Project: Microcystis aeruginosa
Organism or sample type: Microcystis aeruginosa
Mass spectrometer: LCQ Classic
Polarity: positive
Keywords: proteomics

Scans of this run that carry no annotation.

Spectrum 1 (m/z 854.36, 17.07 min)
560.125 (0.182)
575.017 (0.066)
576.118 (0.068)
586.258 (0.073)
678.338 (0.056)
696.110 (0.200)
697.064 (0.221)
698.155 (0.194)
740.122 (0.151)
741.152 (0.202)
742.010 (0.096)
759.220 (0.055)
761.141 (1.000)
762.180 (0.702)
763.153 (0.114)
825.106 (0.053)
835.422 (0.052)
836.496 (0.066)

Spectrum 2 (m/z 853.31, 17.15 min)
447.004 (0.059)
518.105 (0.122)
560.155 (0.150)
575.180 (0.068)
586.083 (0.068)
677.278 (0.066)
678.194 (0.120)
695.338 (0.077)
696.211 (0.890)
697.250 (0.265)
740.127 (0.505)
741.162 (0.204)
759.239 (0.083)
761.154 (1.000)
762.194 (0.193)
825.269 (0.131)
835.130 (0.097)
836.164 (0.063)

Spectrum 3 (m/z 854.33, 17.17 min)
518.117 (0.082)
560.181 (0.149)
575.219 (0.087)
586.248 (0.046)
678.244 (0.051)
695.261 (0.061)
696.261 (0.304)
697.289 (0.116)
698.222 (0.045)
740.191 (0.256)
741.202 (0.131)
742.174 (0.063)
747.274 (0.047)
759.243 (0.050)
761.230 (1.000)
762.292 (0.371)
825.222 (0.060)
835.142 (0.093)

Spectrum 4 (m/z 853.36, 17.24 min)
518.094 (0.123)
560.202 (0.162)
575.143 (0.081)
586.175 (0.048)
677.307 (0.052)
678.242 (0.096)
695.174 (0.060)
696.195 (0.754)
697.214 (0.241)
717.275 (0.052)
733.252 (0.051)
740.156 (0.469)
741.172 (0.204)
747.071 (0.051)
759.141 (0.080)
761.189 (1.000)
762.169 (0.282)
825.356 (0.059)

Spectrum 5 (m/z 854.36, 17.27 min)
518.053 (0.085)
560.143 (0.100)
561.147 (0.037)
575.100 (0.089)
677.258 (0.058)
696.185 (0.249)
697.252 (0.127)
740.132 (0.249)
741.205 (0.160)
742.014 (0.057)
747.311 (0.046)
761.214 (1.000)
762.203 (0.460)
763.288 (0.048)
825.293 (0.056)
826.373 (0.045)
835.360 (0.078)
836.342 (0.038)

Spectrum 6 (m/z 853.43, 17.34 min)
404.719 (0.061)
518.014 (0.064)
560.052 (0.089)
575.094 (0.039)
627.115 (0.033)
677.137 (0.056)
678.020 (0.058)
696.166 (0.600)
697.151 (0.263)
740.116 (0.341)
741.155 (0.165)
759.189 (0.076)
761.149 (1.000)
762.206 (0.211)
825.344 (0.046)
835.364 (0.084)
836.333 (0.033)

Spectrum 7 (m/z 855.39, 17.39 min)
469.147 (0.093)
501.946 (0.056)
560.035 (0.081)
561.044 (0.161)
617.930 (0.067)
679.526 (0.060)
696.181 (0.056)
697.388 (0.115)
698.180 (0.368)
699.261 (0.122)
717.505 (0.059)
741.034 (0.304)
741.951 (0.216)
743.041 (0.088)
749.176 (0.063)
762.179 (1.000)
763.204 (0.683)
853.421 (0.052)

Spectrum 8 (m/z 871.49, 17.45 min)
533.145 (0.378)
534.160 (0.080)
592.121 (0.127)
593.171 (1.000)
594.175 (0.149)

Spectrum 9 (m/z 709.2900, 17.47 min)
407.056 (0.040)
491.938 (0.096)
518.100 (0.061)
552.142 (1.000)
553.122 (0.065)
586.179 (0.041)
594.604 (0.054)
596.040 (0.998)
597.077 (0.221)

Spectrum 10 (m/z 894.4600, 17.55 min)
539.197 (0.926)
540.159 (0.381)
581.348 (0.050)
582.222 (0.032)
582.835 (0.039)
614.061 (0.209)
614.978 (1.000)
615.971 (0.236)
636.233 (0.036)

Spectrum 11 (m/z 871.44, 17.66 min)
533.154 (0.282)
591.462 (0.041)
592.162 (0.047)
593.103 (1.000)
594.164 (0.161)

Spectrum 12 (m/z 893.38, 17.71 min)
539.193 (1.000)
540.131 (0.049)
582.903 (0.043)
613.977 (0.169)
614.953 (0.551)
725.622 (0.035)
874.575 (0.050)

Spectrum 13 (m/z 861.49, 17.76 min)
404.998 (0.073)
518.099 (0.385)
519.037 (0.106)
598.843 (0.080)
657.562 (0.073)
703.390 (0.100)
704.101 (0.655)
705.154 (0.465)
710.985 (0.079)
720.845 (0.082)
748.128 (1.000)
749.252 (0.194)
778.116 (0.220)
779.136 (0.276)
802.109 (0.180)
825.071 (0.076)
826.851 (0.081)
843.368 (0.201)

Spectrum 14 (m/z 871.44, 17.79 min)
533.145 (0.360)
534.236 (0.064)
592.183 (0.123)
593.145 (1.000)
594.209 (0.119)

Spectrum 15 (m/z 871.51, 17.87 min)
533.164 (0.412)
534.253 (0.075)
592.141 (0.120)
593.128 (1.000)
594.170 (0.213)

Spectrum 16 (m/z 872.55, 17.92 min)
533.113 (0.190)
534.102 (0.178)
592.256 (0.150)
593.165 (1.000)
594.174 (0.390)
595.200 (0.061)

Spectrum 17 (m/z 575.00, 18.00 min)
344.669 (0.104)
375.762 (0.180)
425.849 (0.069)
465.468 (0.155)
466.397 (1.000)
467.425 (0.087)
483.728 (0.092)

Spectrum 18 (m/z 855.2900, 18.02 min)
401.321 (0.058)
560.778 (0.115)
587.006 (0.095)
612.145 (0.064)
627.490 (0.073)
678.186 (0.077)
680.422 (0.051)
697.271 (0.104)
698.236 (0.254)
699.208 (0.230)
740.955 (0.196)
742.171 (0.167)
743.314 (0.053)
761.129 (0.298)
762.211 (1.000)
763.188 (0.703)
836.198 (0.070)
853.576 (0.250)

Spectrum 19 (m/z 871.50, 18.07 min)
533.183 (0.348)
534.082 (0.032)
592.162 (0.110)
593.140 (1.000)
594.145 (0.164)

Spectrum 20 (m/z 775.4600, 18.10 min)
474.759 (0.084)
492.046 (0.055)
497.184 (0.888)
498.273 (0.044)
505.128 (0.046)
518.133 (0.094)
519.262 (0.205)
585.972 (0.064)
617.553 (0.045)
618.160 (0.468)
619.225 (0.114)
622.980 (0.038)
638.133 (0.085)
639.188 (0.044)
649.343 (0.055)
658.454 (0.040)
662.164 (1.000)
663.115 (0.360)

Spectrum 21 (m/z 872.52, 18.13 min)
533.245 (0.217)
534.211 (0.109)
592.207 (0.037)
593.169 (1.000)
594.213 (0.342)

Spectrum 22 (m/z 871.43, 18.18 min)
533.155 (0.325)
534.253 (0.042)
591.997 (0.089)
593.104 (1.000)
594.151 (0.158)

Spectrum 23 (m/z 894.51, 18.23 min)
539.099 (0.890)
540.196 (0.208)
579.542 (0.042)
581.502 (0.053)
582.270 (0.064)
613.986 (0.070)
614.952 (1.000)
616.027 (0.235)
617.194 (0.042)
644.099 (0.039)

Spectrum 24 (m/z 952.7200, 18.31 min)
398.336 (0.299)
399.336 (0.105)
400.381 (0.035)
417.039 (0.055)
503.074 (0.059)
506.875 (1.000)
507.857 (0.914)
508.963 (0.215)
837.067 (0.055)
859.211 (0.048)
893.068 (0.086)
894.138 (0.056)
951.213 (0.160)

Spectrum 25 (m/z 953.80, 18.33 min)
398.490 (0.054)
400.458 (0.067)
506.831 (0.266)
507.964 (0.214)
508.821 (1.000)
893.238 (0.038)
952.212 (0.059)

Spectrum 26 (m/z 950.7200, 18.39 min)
398.844 (0.255)
506.715 (0.914)
539.041 (0.352)
571.106 (0.353)
577.120 (0.583)
612.120 (0.143)
615.797 (0.498)
617.124 (0.225)
637.571 (0.657)
672.092 (0.367)
814.436 (0.321)
830.941 (0.515)
857.437 (0.326)
886.496 (0.477)
893.382 (0.518)
918.156 (0.262)
931.996 (1.000)

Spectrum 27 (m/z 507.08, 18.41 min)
307.785 (0.306)
357.998 (0.054)
398.305 (1.000)
399.391 (0.154)
415.739 (0.087)

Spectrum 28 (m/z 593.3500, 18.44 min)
533.170 (1.000)
534.161 (0.160)
565.105 (0.033)

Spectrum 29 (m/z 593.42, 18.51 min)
531.402 (0.042)
533.171 (1.000)
534.176 (0.250)
565.228 (0.046)

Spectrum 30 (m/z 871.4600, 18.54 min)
533.164 (0.381)
534.245 (0.032)
592.167 (0.121)
593.134 (1.000)
594.198 (0.083)

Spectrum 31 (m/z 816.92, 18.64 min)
352.353 (0.041)
382.050 (0.088)
438.885 (0.953)
439.946 (1.000)
512.469 (0.092)
718.206 (0.057)
733.928 (0.035)
758.240 (0.033)
768.861 (0.038)

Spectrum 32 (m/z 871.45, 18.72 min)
533.222 (0.336)
534.247 (0.045)
592.247 (0.136)
593.174 (1.000)
594.216 (0.084)

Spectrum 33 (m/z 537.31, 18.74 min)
326.086 (0.065)
332.255 (0.032)
346.106 (0.046)
398.994 (0.053)
399.951 (0.036)
444.108 (1.000)
445.168 (0.388)
521.239 (0.098)
522.119 (0.037)

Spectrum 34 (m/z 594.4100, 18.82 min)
522.486 (0.030)
533.336 (0.085)
534.198 (1.000)
535.125 (0.076)
566.099 (0.041)

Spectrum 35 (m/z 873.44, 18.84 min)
533.185 (0.103)
534.236 (0.243)
535.243 (0.044)
592.185 (0.042)
593.202 (0.578)
594.187 (1.000)
595.237 (0.148)

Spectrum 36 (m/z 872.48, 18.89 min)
533.217 (0.240)
534.215 (0.082)
592.281 (0.086)
593.193 (1.000)
594.196 (0.312)

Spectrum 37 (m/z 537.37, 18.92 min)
281.064 (0.037)
326.004 (0.066)
338.187 (0.030)
346.063 (0.036)
359.208 (0.033)
399.112 (0.088)
400.071 (0.035)
444.129 (1.000)
445.120 (0.296)
521.236 (0.109)

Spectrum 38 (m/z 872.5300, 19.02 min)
533.240 (0.174)
534.218 (0.054)
592.222 (0.089)
593.187 (1.000)
594.203 (0.328)

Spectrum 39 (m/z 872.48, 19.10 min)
533.167 (0.166)
534.225 (0.065)
592.138 (0.053)
593.163 (1.000)
594.193 (0.303)

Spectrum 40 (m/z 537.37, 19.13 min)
326.143 (0.087)
327.148 (0.040)
346.150 (0.071)
399.087 (0.116)
444.105 (1.000)
445.141 (0.270)
521.155 (0.062)
522.227 (0.051)

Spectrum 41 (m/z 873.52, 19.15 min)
533.155 (0.076)
534.163 (0.108)
535.186 (0.034)
592.193 (0.038)
593.189 (0.567)
594.177 (1.000)
595.198 (0.211)

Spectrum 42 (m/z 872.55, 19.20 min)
533.239 (0.123)
534.260 (0.049)
593.131 (1.000)
594.212 (0.280)

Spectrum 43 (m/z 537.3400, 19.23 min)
326.045 (0.111)
359.111 (0.038)
399.052 (0.071)
400.182 (0.050)
425.003 (0.033)
444.113 (1.000)
445.119 (0.186)
457.210 (0.030)
521.243 (0.097)
522.093 (0.037)

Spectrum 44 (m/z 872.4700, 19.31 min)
533.247 (0.125)
534.252 (0.040)
592.534 (0.075)
593.221 (1.000)
594.194 (0.273)

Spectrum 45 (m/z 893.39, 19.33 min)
539.174 (1.000)
540.302 (0.114)
614.259 (0.036)
614.961 (0.668)
616.157 (0.065)

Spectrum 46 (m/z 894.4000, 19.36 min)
539.215 (0.897)
540.208 (0.320)
570.273 (0.031)
582.662 (0.042)
613.920 (0.121)
615.005 (1.000)
615.978 (0.278)
625.622 (0.032)

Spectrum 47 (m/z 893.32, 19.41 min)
527.671 (0.031)
539.173 (1.000)
570.180 (0.039)
582.857 (0.069)
614.027 (0.199)
614.957 (0.444)

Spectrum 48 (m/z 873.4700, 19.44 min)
533.188 (0.046)
534.150 (0.069)
593.219 (0.605)
594.178 (1.000)
595.167 (0.172)

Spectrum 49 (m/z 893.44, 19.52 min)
539.171 (1.000)
540.119 (0.126)
613.949 (0.084)
614.964 (0.690)
615.958 (0.118)

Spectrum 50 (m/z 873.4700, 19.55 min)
533.199 (0.033)
534.243 (0.046)
593.228 (0.584)
594.206 (1.000)
595.156 (0.168)

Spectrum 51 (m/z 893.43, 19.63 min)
538.141 (0.086)
539.202 (1.000)
540.223 (0.143)
614.013 (0.152)
614.946 (0.483)
615.963 (0.085)

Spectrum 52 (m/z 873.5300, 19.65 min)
533.228 (0.033)
534.301 (0.042)
593.214 (0.544)
594.182 (1.000)
595.175 (0.190)

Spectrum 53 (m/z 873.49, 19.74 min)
534.319 (0.045)
593.253 (0.617)
594.200 (1.000)
595.208 (0.179)

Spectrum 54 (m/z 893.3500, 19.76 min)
538.216 (0.042)
539.165 (1.000)
569.966 (0.031)
613.987 (0.121)
614.974 (0.658)

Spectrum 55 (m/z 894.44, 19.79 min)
539.205 (0.610)
540.196 (0.252)
613.808 (0.040)
614.951 (1.000)
615.990 (0.258)
892.638 (0.060)

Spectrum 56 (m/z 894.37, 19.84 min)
539.192 (0.833)
540.198 (0.260)
582.776 (0.062)
613.946 (0.145)
614.981 (1.000)
615.940 (0.306)

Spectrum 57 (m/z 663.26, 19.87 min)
495.105 (0.161)
551.023 (0.744)
606.416 (0.086)
607.081 (1.000)

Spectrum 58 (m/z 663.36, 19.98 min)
495.088 (0.104)
550.964 (0.792)
607.001 (1.000)

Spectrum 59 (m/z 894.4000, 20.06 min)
539.202 (0.957)
540.166 (0.362)
582.949 (0.049)
613.980 (0.248)
614.998 (1.000)
616.003 (0.320)

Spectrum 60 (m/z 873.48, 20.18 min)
593.265 (0.608)
594.182 (1.000)
595.153 (0.212)

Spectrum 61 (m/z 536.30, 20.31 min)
253.226 (0.046)
399.110 (0.042)
443.476 (0.100)
444.129 (1.000)
521.274 (0.107)

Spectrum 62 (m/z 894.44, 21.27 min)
539.213 (0.859)
540.229 (0.248)
582.804 (0.035)
614.049 (0.099)
614.990 (1.000)
615.956 (0.262)

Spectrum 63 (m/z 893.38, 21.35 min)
538.222 (0.032)
539.196 (1.000)
570.011 (0.034)
583.003 (0.045)
614.017 (0.149)
614.983 (0.641)

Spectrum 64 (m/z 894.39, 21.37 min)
539.214 (0.797)
540.187 (0.264)
582.616 (0.033)
614.060 (0.168)
614.992 (1.000)
615.982 (0.240)

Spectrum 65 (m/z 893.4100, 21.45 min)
539.188 (1.000)
570.175 (0.043)
583.007 (0.044)
614.000 (0.134)
614.954 (0.582)

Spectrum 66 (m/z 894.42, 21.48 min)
539.155 (0.880)
540.187 (0.249)
582.768 (0.063)
614.164 (0.098)
614.975 (1.000)
615.969 (0.234)

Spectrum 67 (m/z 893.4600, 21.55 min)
539.206 (1.000)
540.224 (0.112)
582.656 (0.044)
614.068 (0.182)
614.978 (0.605)
615.978 (0.085)

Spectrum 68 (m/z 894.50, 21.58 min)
539.222 (0.697)
540.203 (0.296)
613.888 (0.115)
614.958 (1.000)
615.970 (0.345)

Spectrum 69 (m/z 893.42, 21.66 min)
539.210 (1.000)
540.086 (0.084)
569.878 (0.030)
614.033 (0.123)
614.987 (0.617)

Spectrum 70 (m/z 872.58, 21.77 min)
533.216 (0.083)
534.258 (0.031)
592.472 (0.097)
593.212 (1.000)
594.185 (0.388)

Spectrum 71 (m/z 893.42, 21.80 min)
539.181 (1.000)
540.307 (0.086)
614.030 (0.147)
615.023 (0.520)
615.738 (0.049)

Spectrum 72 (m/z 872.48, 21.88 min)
533.192 (0.093)
534.113 (0.036)
592.187 (0.057)
593.189 (1.000)
594.196 (0.338)

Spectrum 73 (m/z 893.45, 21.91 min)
539.207 (1.000)
540.311 (0.087)
614.002 (0.136)
614.958 (0.688)
615.923 (0.050)

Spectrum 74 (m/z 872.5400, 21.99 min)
533.169 (0.104)
534.215 (0.068)
592.309 (0.041)
593.183 (1.000)
594.211 (0.312)
